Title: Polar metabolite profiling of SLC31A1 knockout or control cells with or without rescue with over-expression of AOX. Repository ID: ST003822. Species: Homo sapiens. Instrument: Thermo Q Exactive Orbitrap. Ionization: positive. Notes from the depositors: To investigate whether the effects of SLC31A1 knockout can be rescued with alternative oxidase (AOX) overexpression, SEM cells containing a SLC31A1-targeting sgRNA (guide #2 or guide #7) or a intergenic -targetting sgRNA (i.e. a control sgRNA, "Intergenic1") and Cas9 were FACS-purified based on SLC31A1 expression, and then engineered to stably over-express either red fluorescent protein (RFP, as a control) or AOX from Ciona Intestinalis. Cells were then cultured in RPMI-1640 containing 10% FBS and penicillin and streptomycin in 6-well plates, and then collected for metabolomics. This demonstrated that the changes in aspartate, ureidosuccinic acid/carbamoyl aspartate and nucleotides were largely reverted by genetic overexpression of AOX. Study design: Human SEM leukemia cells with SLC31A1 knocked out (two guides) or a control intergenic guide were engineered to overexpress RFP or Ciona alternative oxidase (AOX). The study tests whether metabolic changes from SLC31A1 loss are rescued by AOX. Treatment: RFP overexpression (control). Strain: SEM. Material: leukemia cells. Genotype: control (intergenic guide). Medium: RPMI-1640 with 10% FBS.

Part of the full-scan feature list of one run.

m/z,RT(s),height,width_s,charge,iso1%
274.274,111,1.2e5,40,-,-
564.357,111,1.2e5,13,-,-
90.177,111,1.1e5,15,-,-
207.159,111,1.1e5,31,-,-
482.360,111,1.0e5,9,-,-
310.110,111,7.5e4,45,-,-
128.143,111,6.7e4,42,-,-
476.306,113,2.1e5,15,-,-
415.210,113,6.2e4,15,-,-
371.314,113,5.8e4,32,-,-
181.159,113,5.2e4,51,-,-
432.279,114,2.2e5,27,-,-
352.131,114,1.7e5,53,-,-
842.653,114,1.4e5,52,-,-
501.115,114,1.4e5,37,-,-
337.102,114,1.2e5,40,-,-
162.038,114,9.5e4,33,-,-
703.544,114,6.9e4,21,-,-
136.022,114,6.5e4,12,-,-
305.268,114,6.3e4,16,-,-
90.514,114,4.3e4,7,-,-
378.986,116,1.2e5,30,-,-
278.094,116,6.0e4,19,-,-
161.046,117,1.5e5,34,-,-
163.133,117,1.3e5,87,-,-
227.212,117,8.2e4,93,-,-
153.091,117,7.0e4,95,-,-
290.269,117,6.6e4,75,-,-
272.222,117,6.5e4,21,-,-
169.086,117,5.2e4,10,-,-
139.112,117,4.0e4,21,-,-
473.082,119,1.1e5,31,-,-
164.067,119,9.4e4,96,-,-
208.170,119,7.8e4,56,-,-
286.249,119,6.6e4,51,-,-
702.534,120,1.3e5,36,-,-
180.175,120,8.9e4,31,-,-
815.688,120,8.4e4,66,-,-
312.114,120,7.7e4,60,-,-
843.657,120,7.6e4,39,-,-
195.138,120,7.2e4,45,-,-
732.603,120,6.6e4,6,-,-
186.149,120,6.2e4,81,-,-
193.134,120,6.1e4,78,-,-
450.320,120,5.7e4,23,-,-
281.195,120,5.6e4,12,-,-
227.164,120,5.6e4,36,-,-
388.253,122,2.0e5,32,-,-
216.196,122,1.1e5,37,-,-
250.063,123,1.1e5,34,-,-
265.082,123,1.1e5,33,-,-
302.243,123,9.8e4,27,-,-
487.099,123,8.0e4,31,-,-
251.047,123,4.9e4,15,-,-
123.040,123,4.2e4,14,-,-
266.076,125,2.0e5,36,-,-
198.185,125,1.8e5,36,-,-
517.121,125,9.0e4,24,-,-
242.175,125,5.9e4,54,-,-
356.013,126,1.1e5,33,-,-
343.294,126,1.1e5,33,-,-
203.062,126,5.1e4,65,-,-
223.117,126,5.1e4,21,-,-
294.116,126,4.9e4,18,-,-
237.170,128,1.7e5,37,-,-
236.047,128,1.2e5,17,-,-
163.148,128,7.6e4,47,-,-
247.088,128,6.6e4,84,-,-
755.531,128,6.3e4,39,-,-
357.087,129,2.4e5,56,-,-
230.175,129,1.6e5,24,-,-
451.062,129,7.8e4,15,-,-
241.170,129,6.4e4,27,-,-
870.687,129,6.0e4,42,-,-
191.143,129,5.3e4,24,-,-
179.064,129,4.6e4,32,-,-
212.165,131,3.4e5,21,1,13
309.126,131,2.2e5,31,-,-
193.144,131,2.1e5,48,-,-
214.180,131,1.8e5,74,-,-
344.227,131,1.8e5,29,-,-
427.094,131,1.5e5,15,-,-
283.175,131,1.3e5,33,-,-
817.643,131,1.1e5,45,-,-
348.064,131,1.1e5,50,-,-
516.008,131,8.7e4,17,-,-
400.242,131,8.2e4,30,-,-
190.144,131,6.1e4,56,-,-
219.057,131,5.4e4,39,-,-
892.672,131,5.3e4,14,-,-
518.005,131,4.7e4,8,-,-
307.110,131,4.5e4,17,-,-
220.133,131,4.3e4,8,-,-
300.201,132,2.0e5,35,-,-
166.050,132,9.4e4,20,-,-
223.154,132,7.9e4,24,-,-
210.170,132,5.6e4,32,-,-
170.154,132,4.1e4,17,-,-
802.661,132,3.8e4,18,-,-
265.164,132,3.7e4,12,-,-
